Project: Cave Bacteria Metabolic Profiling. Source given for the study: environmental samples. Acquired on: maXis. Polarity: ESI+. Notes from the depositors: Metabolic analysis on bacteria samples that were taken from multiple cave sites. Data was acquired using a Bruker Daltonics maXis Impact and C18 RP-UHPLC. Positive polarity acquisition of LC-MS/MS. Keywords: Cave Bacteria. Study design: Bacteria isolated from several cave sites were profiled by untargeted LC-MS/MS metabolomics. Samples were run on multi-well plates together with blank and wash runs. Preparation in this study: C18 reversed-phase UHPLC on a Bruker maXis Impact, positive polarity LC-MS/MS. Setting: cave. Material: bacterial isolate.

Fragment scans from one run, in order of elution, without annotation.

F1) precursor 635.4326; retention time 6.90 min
121.0951,1.6% 138.0655,1.4% 155.0648,1.4% 177.0560,1.9% 242.9448,1.4% 266.0528,1.4% 281.1828,1.4% 311.2570,6.6% 335.2053,1.4% 336.1340,1.8% 339.1985,1.4% 365.1319,5.3% 428.1229,1.4% 431.2090,1.8% 445.2356,1.4% 552.3210,1.4% 552.9846,1.4% 635.4349,100.0%

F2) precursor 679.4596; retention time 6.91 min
84.0856,5.5% 109.0994,6.7% 120.0757,4.1% 164.9374,3.9% 197.1305,4.3% 244.1302,4.0% 267.1562,3.9% 353.1256,3.7% 353.3027,17.7% 354.3042,5.2% 365.1364,10.7% 408.9945,4.3% 409.1963,5.7% 437.5267,4.0% 539.5444,4.4% 588.6796,3.9% 677.4400,4.2% 679.4595,100.0%

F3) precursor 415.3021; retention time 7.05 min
110.0627,11.7% 114.0952,6.7% 133.0986,7.0% 148.0590,8.0% 149.0208,6.7% 176.0311,7.1% 217.1621,8.7% 227.1099,6.7% 247.0515,11.4% 249.0566,7.4% 265.1358,7.9% 271.0396,8.2% 280.0704,6.7% 301.1414,12.0% 322.2334,16.2% 388.1108,8.0% 394.2240,6.7% 415.3004,100.0%

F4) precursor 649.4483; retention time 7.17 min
101.0604,1.7% 116.0735,2.1% 277.2151,2.0% 299.2547,1.6% 301.1380,2.0% 325.2678,2.1% 328.2386,1.6% 340.2353,1.8% 347.2281,1.6% 349.0144,2.1% 361.2810,5.0% 362.2773,1.6% 369.3809,2.3% 373.1932,2.0% 375.2519,1.6% 420.1891,2.1% 647.2596,2.3% 649.4493,100.0%

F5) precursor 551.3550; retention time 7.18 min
84.0801,2.1% 105.9786,1.9% 113.0566,3.2% 169.1273,2.4% 171.0665,1.9% 186.0858,2.6% 199.0959,2.1% 215.0904,4.5% 244.1732,2.1% 246.0560,2.3% 295.1888,1.8% 301.1390,3.4% 327.2333,3.0% 344.2077,2.9% 361.2795,3.2% 465.2436,2.3% 513.2584,3.3% 551.3549,100.0%

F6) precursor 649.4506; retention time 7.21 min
119.0867,13.1% 167.1119,15.3% 188.1019,17.0% 210.1199,12.2% 256.9564,15.3% 277.2115,15.0% 301.1647,16.2% 305.1517,17.5% 325.2751,22.8% 329.2036,23.4% 343.2255,15.0% 349.2389,13.0% 371.2274,15.0% 406.7264,13.3% 445.2105,13.3% 615.2083,14.2% 646.7976,13.3% 649.4465,100.0%

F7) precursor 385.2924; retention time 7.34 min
95.0868,5.5% 121.1040,4.9% 137.1028,5.4% 173.1320,4.8% 181.0540,4.9% 189.1313,5.9% 195.1432,5.6% 207.0714,5.2% 211.0606,4.9% 218.1069,5.9% 235.0815,5.1% 284.1307,4.9% 324.1299,4.9% 324.3232,14.9% 327.2298,8.9% 339.2393,5.6% 383.3062,9.6% 385.2930,100.0%

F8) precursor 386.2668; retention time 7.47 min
97.0664,6.1% 97.1016,5.3% 107.9359,5.1% 110.1068,5.7% 133.1047,5.9% 136.0992,5.2% 157.0640,5.6% 158.1121,6.4% 164.1447,5.5% 187.9632,5.6% 227.0386,5.2% 227.1105,5.3% 236.0792,5.8% 264.1341,6.2% 297.1496,5.5% 327.2287,14.7% 330.1989,6.1% 386.2670,100.0%

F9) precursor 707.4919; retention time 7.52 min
165.0859,1.7% 183.1571,1.6% 264.1439,1.4% 283.2603,1.5% 304.2572,2.0% 327.2216,2.7% 335.0169,1.4% 343.2247,2.0% 369.1418,1.5% 375.2853,1.4% 386.2620,2.9% 405.3392,2.5% 409.1080,1.4% 436.3145,1.7% 505.3206,2.0% 680.0759,1.4% 705.7661,1.4% 707.4926,100.0%

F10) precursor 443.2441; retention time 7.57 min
83.0862,8.7% 109.1017,7.8% 120.0849,8.8% 122.0443,9.9% 130.0914,9.4% 146.0683,8.7% 149.0600,9.0% 177.1622,8.3% 187.1519,9.3% 191.1075,10.9% 245.1656,10.9% 247.1366,8.0% 276.0637,8.5% 311.0767,12.5% 327.2300,21.2% 327.2560,8.5% 328.2348,13.1% 443.2444,100.0%

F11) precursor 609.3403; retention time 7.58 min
129.0596,0.9% 287.1342,0.9% 291.2256,1.9% 301.1420,0.9% 305.2078,1.8% 306.2153,1.0% 311.3011,1.1% 321.2433,1.8% 322.2654,1.0% 327.2284,12.0% 328.2347,3.5% 329.2321,1.0% 339.2519,1.3% 349.2323,1.2% 430.6898,0.9% 491.2877,1.4% 552.2800,1.0% 609.3414,100.0%

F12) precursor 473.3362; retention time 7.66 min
104.0555,2.8% 116.0710,10.8% 120.0807,6.3% 138.0528,32.2% 139.0547,2.6% 140.0721,1.7% 157.0691,1.4% 265.0594,1.7% 278.2181,1.6% 312.0487,1.8% 358.2746,1.3% 360.0894,1.4% 376.2821,39.0% 377.2857,8.0% 378.2941,2.0% 445.3383,1.2% 471.3168,1.6% 473.3364,100.0%

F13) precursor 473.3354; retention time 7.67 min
89.0585,3.8% 102.1245,4.1% 104.0529,25.3% 106.0527,5.3% 116.0715,81.8% 120.0803,13.6% 138.0526,60.0% 139.0561,5.5% 140.0700,4.0% 154.0297,3.6% 180.0551,4.7% 265.0595,4.6% 266.0630,3.9% 358.2681,7.7% 376.2826,57.4% 377.2868,14.0% 378.2954,3.7% 473.3354,100.0%

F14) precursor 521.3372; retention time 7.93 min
98.0247,8.2% 109.1040,8.1% 138.0529,18.9% 143.0906,8.9% 173.0253,10.8% 188.0700,9.1% 233.1691,8.3% 258.2208,9.4% 265.1226,8.3% 270.1559,9.0% 301.1108,8.3% 321.2065,7.8% 391.9796,8.2% 423.8420,8.2% 424.2839,45.2% 425.2888,12.4% 519.3195,9.3% 521.3375,100.0%

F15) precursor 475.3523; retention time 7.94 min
96.0880,1.6% 108.0787,1.2% 138.0529,35.0% 139.0560,1.1% 144.0171,1.2% 225.0727,2.4% 237.1561,1.5% 248.2039,1.1% 251.1370,5.2% 297.0311,1.8% 320.9002,1.3% 328.2306,1.2% 360.2888,2.0% 378.1758,1.2% 378.2984,43.0% 379.3032,11.1% 447.3518,1.5% 475.3523,100.0%

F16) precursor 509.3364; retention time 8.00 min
95.0949,1.9% 120.0835,3.9% 138.0529,17.8% 139.1121,1.9% 142.0629,2.1% 188.0670,8.5% 188.1080,2.3% 219.2085,3.3% 237.2234,2.0% 255.2295,1.9% 256.2650,9.8% 267.1119,2.2% 394.2728,2.7% 412.2833,61.7% 413.2865,13.1% 447.2740,2.3% 506.3542,2.1% 509.3365,100.0%

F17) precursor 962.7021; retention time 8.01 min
138.0532,8.1% 191.1326,2.1% 326.2025,2.2% 351.2619,2.8% 378.3008,3.1% 412.2809,5.0% 413.3250,2.1% 424.2858,2.9% 475.3513,100.0% 476.3556,26.9% 477.3574,9.0% 497.3342,6.2% 498.3285,3.2% 509.3367,70.7% 510.3419,26.1% 511.3428,6.0% 531.3167,2.6% 608.1953,2.6%

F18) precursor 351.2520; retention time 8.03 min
131.0011,53.6% 142.9986,33.7% 157.0161,36.8% 167.0121,32.3% 167.0341,28.8% 170.9946,29.2% 172.9908,40.9% 174.9893,36.4% 185.0099,67.0% 186.9877,26.8% 187.0084,38.0% 189.0059,45.3% 199.0051,33.9% 305.2434,68.5% 307.1354,48.0% 309.2164,31.9% 327.1606,45.3% 351.2499,100.0%

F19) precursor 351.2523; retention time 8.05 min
130.9999,41.2% 142.9980,25.8% 151.0101,27.3% 151.0397,18.9% 155.0139,19.1% 163.0288,19.8% 170.9943,56.6% 174.9914,51.9% 183.0475,22.8% 185.0119,68.0% 199.0056,32.8% 199.0274,31.5% 203.0194,18.9% 213.0407,23.8% 305.2455,58.4% 309.1527,19.1% 309.2243,36.5% 351.2513,100.0%

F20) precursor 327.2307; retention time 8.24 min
83.0829,8.3% 93.0724,14.7% 97.0745,8.4% 111.0792,8.7% 119.0852,13.3% 122.0799,7.3% 131.0890,8.2% 135.1159,7.3% 158.1001,7.9% 189.0855,8.2% 227.1403,7.3% 234.2237,9.2% 262.0779,7.8% 284.2155,11.2% 299.1997,7.5% 310.1284,7.3% 311.1970,7.7% 327.2308,100.0%

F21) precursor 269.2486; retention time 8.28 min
83.0847,58.6% 93.0709,100.0% 95.0889,93.3% 97.0993,55.7% 102.0918,68.8% 105.0717,38.8% 107.0877,59.9% 109.1014,42.6% 111.0876,33.3% 121.1000,55.3% 135.1166,43.9% 136.1159,34.2% 139.1113,45.6% 149.1366,60.7% 163.1492,43.9% 173.1379,35.9% 175.1498,38.4% 177.1675,47.7%

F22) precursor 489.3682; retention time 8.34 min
138.0539,43.2% 154.0821,7.1% 164.9281,5.5% 171.1403,6.4% 226.8209,5.2% 251.0485,17.9% 271.1344,5.5% 305.0457,5.4% 307.1116,21.3% 327.2256,6.5% 363.1732,25.5% 364.1674,7.5% 378.3011,9.5% 379.2966,5.8% 392.3156,43.6% 393.3238,16.7% 415.0045,5.4% 489.3691,100.0%

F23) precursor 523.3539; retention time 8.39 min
138.0540,23.1% 160.0662,2.7% 167.1517,2.4% 188.0724,5.3% 208.0692,2.5% 224.1082,2.8% 234.1877,3.3% 251.2348,3.0% 265.1283,2.4% 277.1000,2.2% 408.2887,4.7% 424.2820,3.1% 426.3002,66.7% 427.3044,20.2% 428.3873,2.3% 441.1381,2.3% 521.3439,2.7% 523.3539,100.0%

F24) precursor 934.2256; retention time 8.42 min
134.0965,22.2% 244.0939,27.1% 245.0798,30.4% 292.1324,25.7% 332.1644,28.9% 537.8243,33.6% 538.3208,24.2% 587.3542,38.6% 593.2595,100.0% 594.2623,22.2% 618.3555,20.6% 622.8802,43.9% 623.3807,33.6% 679.4115,32.6% 679.9173,26.0% 706.3442,23.5% 771.4702,20.6% 771.9775,24.0%

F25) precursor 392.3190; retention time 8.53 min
98.9758,18.5% 130.9985,18.6% 145.0148,19.9% 149.0275,29.7% 155.0136,22.3% 156.9825,23.0% 170.9984,23.6% 174.9920,48.3% 181.0510,27.1% 184.9863,29.7% 185.0118,38.6% 189.0061,22.7% 191.0219,18.8% 199.0310,20.8% 309.1497,21.7% 311.1683,19.8% 313.1685,24.0% 392.3183,100.0%

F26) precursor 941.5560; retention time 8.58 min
134.0974,48.0% 262.1048,54.3% 369.2518,38.5% 488.2863,44.3% 537.8234,47.2% 587.3588,77.9% 587.8600,62.6% 593.2617,100.0% 615.2446,68.7% 618.3564,39.8% 622.8803,59.9% 623.3781,40.6% 679.9202,50.1% 728.3312,53.2% 731.4418,43.6% 735.9601,45.4% 771.9845,40.2% 862.4837,46.9%

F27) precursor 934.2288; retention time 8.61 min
134.0979,28.8% 136.0765,27.5% 169.0983,30.0% 244.0956,31.3% 245.0793,30.5% 262.1055,47.9% 292.1305,25.5% 460.2237,29.6% 537.8211,31.4% 587.3575,28.0% 593.2620,100.0% 594.2668,31.6% 622.8765,41.5% 679.4196,33.1% 679.9169,28.4% 706.3463,31.6% 731.4407,25.8% 735.9609,26.6%

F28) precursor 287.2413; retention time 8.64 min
81.0722,20.8% 107.0889,14.1% 121.1020,26.1% 123.1186,12.5% 133.1041,13.8% 135.1211,13.1% 143.0858,12.4% 145.1043,17.2% 147.0872,13.2% 147.1189,31.7% 161.1335,17.4% 201.1688,17.6% 213.1664,21.7% 215.1806,16.3% 269.2287,14.7% 270.2339,16.9% 285.2281,25.8% 287.2407,100.0%

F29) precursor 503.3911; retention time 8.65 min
102.0982,2.7% 138.0544,34.2% 139.0978,4.0% 221.1361,2.7% 231.0980,2.7% 233.1310,4.3% 244.1532,3.0% 265.0699,2.7% 338.1260,2.8% 388.3250,5.7% 389.3349,4.3% 391.1398,2.6% 403.2540,2.8% 406.3359,35.1% 406.3900,3.3% 407.3400,10.6% 501.3636,3.2% 503.3913,100.0%

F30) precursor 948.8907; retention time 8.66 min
86.0988,14.8% 134.0987,100.0% 135.1029,21.7% 136.0807,16.1% 235.1492,19.2% 244.0957,13.3% 245.1330,28.8% 262.1063,17.1% 263.1453,29.5% 358.2201,19.8% 376.2285,46.1% 489.3117,17.7% 593.2643,13.2% 615.2490,15.2% 618.3600,12.1% 622.8771,11.9% 728.3340,12.5% 731.4476,19.7%

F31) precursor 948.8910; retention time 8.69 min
134.0991,100.0% 235.1489,17.2% 245.1327,16.7% 263.1432,41.4% 298.2189,11.2% 358.2207,18.7% 376.2300,33.4% 489.3164,13.6% 537.8250,13.4% 594.2681,11.6% 615.2453,20.7% 618.3644,16.8% 622.8889,15.2% 728.3391,14.2% 731.4425,20.4% 771.9829,13.2% 799.3714,13.9% 800.3585,11.6%

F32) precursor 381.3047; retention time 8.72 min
131.0013,76.2% 143.0016,35.1% 153.0230,28.9% 155.0025,28.7% 157.0188,46.9% 167.0396,42.4% 170.9981,100.0% 171.0372,31.4% 174.9957,41.3% 181.0094,28.3% 181.0535,31.6% 185.0145,66.5% 186.0159,29.7% 187.0111,35.7% 189.0108,76.6% 195.0718,30.8% 199.0298,56.0% 321.3207,38.0%

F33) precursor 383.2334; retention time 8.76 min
93.0732,9.4% 97.1038,9.6% 109.1046,11.0% 114.0971,16.1% 125.0985,15.8% 132.1064,15.1% 133.0010,9.5% 135.1206,10.2% 149.1340,11.4% 177.1669,10.3% 223.2162,9.8% 226.2247,15.1% 265.2557,9.9% 303.3091,24.0% 321.3229,20.6% 338.3515,28.7% 339.3575,13.1% 383.2343,100.0%

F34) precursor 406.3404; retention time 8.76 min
120.0530,12.0% 131.0579,9.8% 136.0796,9.4% 153.0043,10.5% 158.9973,9.4% 162.9213,13.0% 171.0194,9.0% 173.1419,9.0% 178.1262,9.8% 216.1561,10.3% 253.0466,9.2% 268.0484,11.9% 289.2373,10.3% 309.1492,11.2% 327.1769,9.5% 360.3329,100.0% 361.3387,23.2% 406.3437,44.6%

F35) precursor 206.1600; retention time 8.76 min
50.9018,4.4% 68.9377,4.5% 77.0386,5.4% 79.0582,27.7% 84.0242,4.0% 91.0586,5.8% 103.0566,37.4% 104.0597,15.9% 105.0506,4.9% 105.0731,100.0% 106.0757,13.4% 122.1069,11.2% 144.0849,4.6% 145.1607,4.0% 146.9648,4.1% 149.0277,4.8% 149.0761,6.1% 150.0923,4.8%

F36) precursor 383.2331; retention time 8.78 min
87.1020,7.3% 97.1016,9.8% 98.1009,7.3% 109.1065,8.3% 111.0871,13.0% 114.0942,9.5% 114.1339,7.4% 125.0982,12.3% 125.1412,7.5% 130.0924,7.4% 163.1533,11.1% 177.1693,11.1% 240.2387,8.1% 273.2607,8.1% 303.3166,13.6% 321.3243,21.0% 338.3504,20.5% 383.2332,100.0%

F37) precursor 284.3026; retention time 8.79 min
93.0750,7.2% 95.0893,13.8% 100.0784,14.0% 102.0944,21.5% 105.0729,8.8% 109.1019,10.2% 121.1057,13.5% 135.1200,9.7% 145.1030,12.3% 157.1029,8.8% 159.0834,7.8% 159.1190,10.8% 163.1503,11.9% 185.1383,9.8% 200.2054,9.5% 201.1315,8.6% 243.1870,7.8% 284.3028,100.0%

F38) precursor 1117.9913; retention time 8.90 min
86.0993,31.1% 145.1255,100.0% 185.1323,32.1% 440.2863,38.7% 488.7915,39.6% 622.8788,40.1% 623.8813,38.7% 679.4197,51.9% 679.9248,31.6% 680.4293,37.5% 680.9286,32.5% 731.4390,57.1% 735.9631,58.3% 736.4659,43.9% 771.4850,51.2% 771.9854,36.5% 828.5291,43.2% 829.0276,39.2%

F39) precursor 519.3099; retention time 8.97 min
109.1020,3.4% 122.0995,3.5% 133.0374,3.1% 166.0838,3.0% 218.0634,4.5% 229.0894,3.2% 266.8586,3.1% 277.2249,3.2% 345.1656,4.5% 346.1685,3.9% 401.2244,10.4% 402.2261,6.4% 479.0020,3.8% 479.2704,31.2% 480.2733,6.6% 481.2764,4.0% 516.4052,3.9% 519.3087,100.0%

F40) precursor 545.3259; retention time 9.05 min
102.0786,11.1% 119.0881,11.4% 148.1203,8.7% 176.0796,9.1% 185.0915,11.7% 190.9020,8.4% 213.1978,8.8% 222.9901,8.9% 265.1405,8.9% 293.1550,8.5% 327.2320,9.1% 403.1523,10.0% 405.2864,8.5% 494.0050,11.1% 500.5164,8.8% 503.2105,8.5% 543.3880,100.0% 545.3275,63.1%

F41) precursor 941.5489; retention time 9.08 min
86.0974,49.2% 488.2831,45.7% 538.8152,48.1% 587.3566,72.9% 588.3572,53.9% 593.2578,81.7% 594.2610,48.8% 615.2384,93.8% 622.8776,100.0% 623.8804,46.1% 679.4130,58.1% 728.3277,93.1% 731.4369,55.5% 736.4587,48.3% 771.9763,71.9% 772.4820,45.7% 799.3640,53.2% 912.4415,73.9%

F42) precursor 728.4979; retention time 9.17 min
89.0625,4.4% 115.0739,6.9% 117.0919,6.5% 166.1247,6.9% 175.1354,10.0% 186.1245,9.4% 233.1729,4.5% 244.1726,4.9% 273.1820,4.4% 389.2575,5.9% 447.2961,6.2% 448.3044,4.8% 545.3593,4.5% 563.3773,4.2% 621.4219,4.1% 679.4603,7.5% 680.4649,4.8% 728.4979,100.0%

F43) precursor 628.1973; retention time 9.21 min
207.0343,10.4% 223.0648,46.3% 225.0448,28.3% 226.0426,10.8% 267.0005,20.8% 281.0498,27.2% 285.0096,39.9% 286.0127,9.8% 297.0808,15.0% 299.0621,47.5% 300.0636,17.0% 341.0223,13.5% 342.0183,12.9% 355.0701,100.0% 356.0700,34.7% 357.0684,24.7% 359.0269,24.1% 371.1018,13.3%

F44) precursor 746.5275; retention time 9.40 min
117.0912,72.4% 157.1227,41.0% 175.1318,80.0% 186.1256,33.9% 233.1760,71.9% 313.2008,36.0% 331.2122,32.6% 371.2384,29.7% 389.2513,64.5% 447.2917,83.8% 505.3381,69.2% 506.3403,34.3% 563.3763,59.5% 564.3903,48.9% 621.4166,100.0% 679.4629,48.4% 680.4659,30.3% 737.5090,40.7%

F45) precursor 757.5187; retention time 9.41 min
117.0906,4.2% 157.1033,3.5% 176.1372,4.5% 186.1187,3.0% 233.1766,5.5% 331.2110,3.9% 389.2495,3.1% 390.2528,5.8% 390.7010,3.0% 447.2896,6.9% 505.3340,5.5% 563.3806,4.2% 620.7391,2.9% 621.4257,3.3% 622.4301,3.2% 661.4519,3.0% 755.4631,3.3% 757.5182,100.0%

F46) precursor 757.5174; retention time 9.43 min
117.0921,3.4% 124.0841,2.9% 175.1292,5.2% 182.1283,2.5% 186.1230,4.1% 233.1741,2.5% 365.1352,4.7% 389.2545,3.8% 390.2608,2.6% 487.3176,2.4% 505.3376,4.9% 563.3800,5.4% 621.4161,3.9% 622.4305,2.7% 679.4631,3.9% 680.4664,2.9% 755.4612,4.1% 757.5181,100.0%

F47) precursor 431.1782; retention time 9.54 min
108.0950,8.6% 141.0598,7.6% 141.1495,7.3% 175.1519,7.1% 209.1533,8.2% 265.1824,31.5% 285.1806,6.2% 295.1486,7.1% 338.3305,6.8% 359.1710,7.9% 391.2786,7.5% 391.3140,6.5% 401.1356,7.8% 402.1302,6.6% 415.1470,14.5% 416.1526,7.3% 429.3203,10.0% 431.1784,100.0%

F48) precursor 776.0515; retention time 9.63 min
117.0918,100.0% 175.1330,59.0% 186.1247,24.7% 233.1750,44.7% 255.1560,24.2% 313.2013,28.3% 329.1913,27.7% 371.2417,24.0% 389.2506,53.0% 447.2911,96.0% 503.3199,34.2% 505.3321,52.5% 563.3749,40.2% 565.3730,22.2% 621.4189,31.3% 677.4388,22.0% 679.4585,44.3% 737.4969,59.2%

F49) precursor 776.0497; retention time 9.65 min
115.0741,35.0% 117.0915,96.4% 157.1005,36.6% 157.1223,31.2% 175.1354,59.0% 186.1244,43.3% 255.1569,31.2% 313.1946,34.6% 331.2124,54.0% 389.2514,100.0% 390.2529,32.1% 447.2926,95.6% 448.2959,41.4% 505.3359,66.7% 563.3756,47.5% 621.4196,31.4% 679.4534,56.5% 737.5043,33.8%

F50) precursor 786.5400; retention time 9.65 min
117.0915,5.9% 157.1061,5.2% 177.1145,3.6% 186.1224,4.1% 233.1796,3.8% 371.2368,3.4% 389.2530,10.3% 447.2881,5.3% 505.3376,5.5% 506.3373,3.1% 507.3599,2.5% 563.3765,5.5% 621.4279,4.1% 661.4557,2.9% 679.4599,3.6% 737.5051,2.9% 738.5067,2.5% 786.5403,100.0%

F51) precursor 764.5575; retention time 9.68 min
79.0635,13.6% 81.0729,14.1% 87.0447,28.9% 99.0813,28.1% 108.0858,100.0% 115.0745,52.6% 117.0905,73.2% 118.0904,13.1% 151.1544,14.5% 157.1250,68.1% 166.1346,13.6% 175.1325,49.5% 233.1736,58.2% 292.2122,13.1% 309.2265,19.4% 437.1989,23.7% 483.3490,19.1% 760.8560,15.0%

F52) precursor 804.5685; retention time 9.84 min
115.0761,45.8% 117.0925,31.3% 157.1234,37.1% 175.1331,90.9% 186.1234,31.1% 206.1396,28.8% 219.1770,42.2% 233.1741,37.7% 331.2065,35.8% 389.2507,68.5% 447.2947,76.0% 505.3333,100.0% 506.3328,35.0% 563.3769,48.7% 621.4227,51.1% 679.4594,40.2% 793.5338,29.0% 795.5455,32.9%

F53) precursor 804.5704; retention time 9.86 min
108.0863,34.6% 117.0909,68.3% 157.1045,31.4% 175.1324,59.6% 233.1751,32.4% 255.1565,34.0% 313.1980,47.2% 389.2536,85.2% 390.2550,34.6% 445.2747,39.5% 447.2930,100.0% 505.3365,91.1% 563.3745,72.2% 621.4260,50.4% 679.4587,54.9% 680.4651,37.1% 737.5021,48.8% 795.5461,33.6%

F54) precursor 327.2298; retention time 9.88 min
88.0783,6.5% 97.0645,5.3% 101.0966,5.5% 107.0847,4.9% 109.0976,6.6% 128.1084,5.8% 132.0873,5.5% 138.1008,5.2% 148.1167,5.5% 170.0622,5.3% 176.1609,4.9% 183.0845,5.1% 235.8839,5.0% 256.2668,9.8% 257.1194,6.6% 283.1935,6.0% 325.2146,11.4% 327.2296,100.0%

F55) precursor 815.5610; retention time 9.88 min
117.0916,3.5% 118.0974,2.0% 157.1199,2.7% 175.1354,4.4% 186.1219,4.3% 233.1743,2.6% 313.1987,2.6% 331.2117,2.3% 389.2511,3.6% 447.2933,3.3% 448.2995,2.6% 505.3362,5.5% 506.3402,2.0% 563.3730,3.4% 621.4198,3.9% 680.4607,2.6% 737.5064,3.9% 815.5613,100.0%

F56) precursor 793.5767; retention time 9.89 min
99.0806,18.8% 108.0851,100.0% 109.0914,24.8% 115.0749,44.3% 117.0912,43.9% 135.1039,12.6% 137.1074,28.4% 157.1225,20.8% 166.1284,13.5% 175.1343,73.5% 176.1365,13.6% 190.9031,17.1% 215.1657,17.7% 233.1751,30.9% 309.2310,14.9% 367.2748,19.1% 425.3058,14.3% 437.1867,11.9%

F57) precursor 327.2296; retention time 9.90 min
98.9819,7.8% 149.0891,5.6% 157.0092,5.8% 202.8710,4.6% 213.0550,5.3% 215.8920,5.2% 217.9044,4.5% 222.8618,4.6% 223.2032,4.6% 243.1746,4.8% 249.0652,4.8% 251.9091,4.5% 268.1030,4.8% 269.2303,4.9% 284.2903,5.4% 310.0748,4.5% 325.2156,12.6% 327.2309,100.0%

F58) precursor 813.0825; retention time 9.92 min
117.0910,57.8% 157.1028,40.0% 175.1313,50.1% 185.1153,38.6% 186.1255,63.0% 233.1751,44.1% 291.2200,49.9% 389.2488,63.6% 390.2516,43.6% 425.3524,44.4% 447.2892,48.5% 448.3020,43.8% 505.3305,51.0% 563.3789,75.3% 621.4249,100.0% 679.4569,87.9% 737.5021,60.3% 795.5441,47.9%

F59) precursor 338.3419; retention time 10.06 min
81.0711,15.0% 86.1046,17.0% 95.0857,25.4% 107.0870,14.6% 110.0964,13.9% 111.0810,12.8% 122.1036,12.0% 123.1161,11.7% 144.0740,12.0% 149.1346,20.3% 150.1322,14.6% 153.0912,12.0% 163.0997,12.2% 198.1817,19.9% 298.2986,16.4% 321.3117,14.6% 327.0532,12.0% 338.3413,100.0%

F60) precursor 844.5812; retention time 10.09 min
117.0896,5.1% 157.1217,3.2% 175.1350,4.6% 186.1218,2.8% 190.9001,2.3% 389.2479,3.5% 390.2561,2.0% 447.3027,2.8% 505.3351,3.6% 506.3398,2.8% 563.3768,2.6% 564.3785,2.1% 621.4135,3.3% 679.4640,3.7% 737.5039,4.1% 795.5380,3.3% 796.5499,3.8% 844.5786,100.0%

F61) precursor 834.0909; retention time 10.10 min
99.0810,35.2% 115.0731,37.0% 117.0904,79.6% 157.1014,40.2% 157.1222,60.5% 175.1324,44.8% 186.1236,44.0% 233.1739,29.7% 389.2486,67.1% 447.2950,100.0% 505.3318,65.6% 563.3757,83.8% 564.3820,38.2% 621.4189,42.7% 679.4597,60.6% 737.5058,49.7% 795.5377,29.4% 796.5474,30.9%

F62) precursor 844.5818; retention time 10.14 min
99.0789,1.4% 157.1028,2.5% 157.1225,1.8% 175.1324,2.7% 186.1252,2.0% 273.1877,2.6% 387.2332,1.5% 389.2502,3.1% 447.2918,4.4% 505.3341,2.5% 563.3763,3.4% 564.3757,1.7% 621.4211,3.8% 679.4584,3.5% 680.4557,1.7% 737.5042,2.4% 795.5361,1.7% 844.5798,100.0%

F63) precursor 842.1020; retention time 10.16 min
115.0776,29.0% 117.0903,55.2% 157.1215,26.2% 175.1324,80.2% 206.1418,30.1% 233.1739,32.9% 244.1637,35.6% 273.1822,40.1% 389.2465,79.2% 447.2910,97.5% 505.3344,81.0% 563.3737,100.0% 565.3677,31.7% 621.4190,51.9% 679.4642,68.1% 737.5004,43.0% 738.5060,33.9% 795.5399,47.8%

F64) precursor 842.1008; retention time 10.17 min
117.0930,64.4% 157.1023,60.4% 157.1209,46.7% 175.1342,67.8% 177.1169,44.1% 186.1219,86.5% 273.1888,30.7% 331.2079,46.3% 389.2478,57.4% 445.2778,30.9% 447.2950,100.0% 505.3384,50.9% 563.3754,82.4% 619.4035,31.5% 621.4169,70.2% 679.4589,53.0% 737.4985,65.7% 795.5443,68.3%

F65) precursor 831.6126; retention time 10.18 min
115.0761,49.0% 117.0913,100.0% 175.1320,87.5% 233.1752,41.2% 255.1534,23.4% 313.1989,24.6% 389.2500,61.7% 445.2801,27.4% 447.2945,66.4% 487.3319,27.1% 505.3345,62.2% 561.3625,25.8% 563.3760,53.9% 621.4170,53.5% 679.4589,68.8% 737.5016,52.8% 795.5396,41.7% 796.5389,30.8%

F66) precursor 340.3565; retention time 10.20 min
88.0782,6.8% 93.0693,4.9% 94.0738,5.1% 96.0935,6.5% 97.1020,4.9% 102.0914,12.4% 116.1072,4.9% 121.0979,11.2% 135.1185,5.5% 147.1368,5.9% 150.1369,4.9% 197.1280,5.5% 214.2116,7.2% 255.2072,5.0% 281.1878,6.2% 284.2905,6.3% 338.3424,12.7% 340.3577,100.0%

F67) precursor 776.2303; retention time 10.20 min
147.0676,10.3% 223.0638,50.0% 224.0620,11.5% 225.0437,19.6% 281.0536,17.5% 285.0087,27.3% 297.0816,9.8% 299.0621,44.9% 300.0626,11.6% 341.0181,16.1% 355.0702,100.0% 356.0721,34.9% 357.0668,16.0% 359.0277,31.4% 371.0993,32.9% 373.0964,12.0% 429.0882,33.3% 430.0876,11.8%

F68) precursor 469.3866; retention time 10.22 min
98.9852,3.4% 105.0661,3.0% 129.8873,3.0% 181.1208,4.1% 228.1360,3.1% 265.0620,3.5% 284.2916,3.3% 329.1305,3.4% 349.2781,3.0% 426.0177,3.3% 426.3691,3.3% 426.4020,3.3% 466.5291,3.3% 467.2363,4.2% 467.2686,3.4% 467.3491,3.4% 467.5386,3.7% 469.3861,100.0%

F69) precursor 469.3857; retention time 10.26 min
131.0817,3.5% 135.1200,4.9% 156.9793,3.6% 167.0299,3.2% 208.8859,3.6% 249.1938,3.4% 287.1678,3.3% 287.2115,3.6% 313.8172,3.9% 331.2399,3.3% 333.1093,3.2% 343.2233,5.2% 348.8288,3.4% 353.2719,3.4% 383.2361,3.6% 426.3692,3.3% 466.5292,4.9% 469.3871,100.0%

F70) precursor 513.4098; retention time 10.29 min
102.0943,9.2% 125.1313,4.1% 217.0835,4.4% 228.2390,4.4% 256.2658,7.9% 283.2614,8.8% 330.9396,4.3% 336.7994,5.2% 344.9968,4.1% 349.8652,4.2% 363.7875,5.0% 367.1962,4.0% 408.7885,4.0% 409.7994,4.2% 469.1717,4.3% 471.9529,4.4% 511.4198,5.2% 513.4119,100.0%

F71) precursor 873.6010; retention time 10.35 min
99.0789,3.8% 117.0917,2.6% 175.1320,5.4% 186.1247,5.2% 233.1744,4.0% 244.1655,5.5% 273.1801,3.0% 331.2065,3.0% 389.2509,6.0% 447.2921,4.1% 505.3317,4.9% 563.3829,5.6% 621.4193,5.7% 622.4215,3.9% 679.4590,6.4% 737.5031,5.0% 796.5483,2.6% 873.6014,100.0%

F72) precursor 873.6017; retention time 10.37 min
117.0898,7.0% 175.1306,3.7% 186.1222,4.6% 233.1750,3.6% 244.1611,2.1% 331.2134,2.2% 389.2531,2.7% 447.2912,5.0% 448.2996,2.7% 505.3342,3.8% 563.3737,4.0% 621.4179,6.2% 679.4576,4.6% 680.4675,2.3% 737.4979,2.6% 738.5065,2.7% 853.5878,2.1% 873.6013,100.0%

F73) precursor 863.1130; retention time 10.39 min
117.0913,64.4% 175.1331,92.6% 186.1235,56.1% 233.1741,54.1% 331.2069,50.3% 371.2374,38.9% 389.2509,100.0% 390.2576,34.6% 447.2938,99.9% 448.2990,56.2% 505.3343,79.3% 563.3749,81.8% 621.4182,66.7% 679.4604,63.5% 737.4999,34.7% 795.5405,51.1% 796.5478,40.3% 853.5798,32.6%

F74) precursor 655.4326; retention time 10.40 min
152.0328,7.7% 181.9537,6.2% 281.1497,8.6% 317.1673,6.2% 321.2351,10.8% 325.3009,7.0% 326.1081,6.5% 327.1499,7.2% 327.2223,6.3% 344.2181,7.1% 357.0965,7.2% 373.2889,6.3% 395.0855,6.4% 415.1928,8.3% 524.1064,6.9% 653.3577,7.4% 653.7627,6.9% 655.4319,100.0%
